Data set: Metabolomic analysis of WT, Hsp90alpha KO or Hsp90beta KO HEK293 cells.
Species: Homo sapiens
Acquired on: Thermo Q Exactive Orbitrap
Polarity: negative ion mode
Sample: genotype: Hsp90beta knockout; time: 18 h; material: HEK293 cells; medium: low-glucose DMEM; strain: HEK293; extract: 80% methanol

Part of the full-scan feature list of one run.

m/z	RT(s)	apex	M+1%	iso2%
73.029	428	1.9e5	-	-
370.079	428	1.8e5	-	-
130.048	428	7.5e4	-	-
130.127	428	6.9e4	-	-
452.082	428	6.7e4	-	-
246.066	428	6.7e4	-	-
196.073	428	4.9e4	-	-
149.073	428	4.8e4	-	-
130.070	428	4.7e4	-	-
365.167	428	4.2e4	-	-
174.077	428	3.1e4	-	-
189.030	428	2.7e4	-	-
272.063	429	3.1e4	-	-
234.036	429	3.1e4	-	-
271.105	429	2.9e4	-	-
212.054	430	1.3e5	-	-
133.061	430	1.3e5	-	-
147.066	430	1.1e5	-	-
288.040	430	4.7e4	-	-
156.965	430	3.5e4	-	-
154.928	430	2.9e4	-	-
142.754	430	2.8e4	-	-
215.994	430	2.6e4	-	-
121.051	431	1.7e5	-	-
436.105	431	8.4e4	22	-
188.010	431	5.3e4	-	-
330.058	431	5.0e4	-	-
185.085	431	4.7e4	-	-
430.088	431	3.7e4	-	-
167.056	431	3.6e4	-	-
203.030	431	3.5e4	-	-
294.057	431	3.0e4	-	-
113.989	431	3.0e4	-	-
125.064	431	2.6e4	-	-
89.007	431	2.6e4	-	-
215.065	433	6.4e4	-	-
130.061	433	4.9e4	-	-
148.007	433	4.6e4	-	-
119.031	433	4.2e4	-	-
198.976	433	3.8e4	-	-
